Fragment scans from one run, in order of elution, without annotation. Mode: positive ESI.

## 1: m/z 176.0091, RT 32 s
(76.995, 34) (86.004, 289) (86.990, 76) (95.008, 999) (95.997, 86) (100.116, 33) (104.013, 418) (116.007, 230) (125.010, 59) (146.002, 95)

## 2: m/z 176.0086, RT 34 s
(74.897, 54) (74.975, 48) (77.986, 33) (86.004, 238) (86.996, 142) (87.991, 31) (90.859, 45) (94.988, 39) (95.009, 999) (96.000, 141) (97.000, 47) (104.012, 175) (108.993, 37) (109.987, 93) (116.006, 334) (125.011, 76) (146.006, 139)

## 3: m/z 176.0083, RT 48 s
(79.013, 36) (86.003, 186) (86.987, 32) (89.035, 43) (95.008, 999) (103.847, 42) (104.014, 303) (107.000, 62) (107.985, 33) (109.988, 34) (116.005, 147) (125.010, 144) (126.006, 42) (146.004, 70)

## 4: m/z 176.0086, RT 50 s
(86.003, 324) (86.992, 66) (94.982, 60) (95.008, 999) (95.999, 45) (104.015, 380) (108.993, 52) (116.005, 363) (116.073, 44) (118.944, 39) (125.010, 162) (146.007, 95)

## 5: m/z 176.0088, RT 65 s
(74.009, 53) (77.988, 56) (79.019, 48) (86.001, 280) (86.990, 82) (95.009, 999) (96.009, 124) (97.996, 53) (104.013, 373) (106.997, 63) (116.040, 84) (125.012, 171) (129.993, 80) (138.980, 72) (146.000, 36)

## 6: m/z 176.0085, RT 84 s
(76.997, 89) (77.987, 128) (86.004, 296) (86.996, 61) (91.055, 31) (95.009, 999) (96.000, 123) (104.013, 265) (107.001, 55) (116.006, 346) (125.013, 108) (128.014, 59) (146.006, 68)

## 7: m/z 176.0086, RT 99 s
(74.013, 65) (76.993, 77) (77.985, 59) (85.971, 46) (86.004, 435) (87.998, 83) (94.860, 44) (95.009, 999) (96.008, 145) (104.013, 564) (107.003, 44) (115.935, 69) (116.006, 250) (118.990, 48) (119.990, 42) (120.958, 68) (125.011, 213) (146.007, 102)

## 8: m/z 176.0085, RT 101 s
(86.004, 833) (86.993, 178) (87.997, 81) (95.009, 999) (95.998, 114) (100.979, 40) (104.016, 323) (107.051, 40) (107.991, 176) (109.988, 71) (116.006, 495) (117.000, 95) (125.010, 319) (126.009, 53) (136.957, 45) (146.005, 75)

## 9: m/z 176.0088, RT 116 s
(76.998, 72) (78.013, 41) (85.969, 35) (85.983, 35) (86.004, 476) (86.995, 141) (95.010, 999) (95.999, 113) (104.014, 378) (116.006, 231) (125.013, 100) (146.009, 156) (155.939, 39)

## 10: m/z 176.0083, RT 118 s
(74.976, 32) (86.002, 236) (86.042, 39) (95.009, 999) (102.959, 38) (104.015, 267) (105.012, 30) (116.005, 211) (125.010, 222) (126.012, 43) (146.006, 100)

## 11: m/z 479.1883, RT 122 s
(107.089, 30) (116.983, 35) (125.061, 34) (127.038, 51) (139.076, 45) (141.055, 131) (155.104, 51) (162.054, 31) (171.101, 61) (181.087, 117) (195.099, 77) (199.093, 82) (214.117, 41) (231.124, 999) (232.127, 395) (250.098, 302) (251.089, 236) (252.086, 44) (253.102, 132) (259.105, 45) (287.086, 48) (364.148, 30) (365.159, 251)

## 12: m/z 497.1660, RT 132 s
(125.023, 74) (127.028, 52) (133.064, 71) (143.037, 131) (149.097, 71) (150.031, 100) (155.036, 67) (173.105, 52) (175.010, 55) (177.018, 66) (179.038, 82) (187.022, 113) (195.026, 50) (197.046, 240) (199.071, 76) (203.039, 51) (209.044, 54) (213.040, 295) (243.024, 60) (244.041, 52) (267.115, 57) (271.137, 65) (279.090, 52) (297.077, 50) (302.042, 89) (313.132, 50) (319.048, 88) (344.860, 57) (399.147, 67) (405.127, 66) (443.129, 60) (461.146, 446) (462.127, 79) (479.158, 999) (480.158, 167) (497.163, 208)

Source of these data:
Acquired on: Maxis II HD Bruker q-TOF
Sample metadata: material: (2R)-2-[(1R)-1-hydroxypentyl]-4-methyl-5-oxo-2H-furan-3-carboxylic acid; run type: standard
Data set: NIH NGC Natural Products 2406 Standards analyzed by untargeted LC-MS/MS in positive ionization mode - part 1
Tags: Natural Products, NIH, Standards, Spectral libraries, Pure compounds
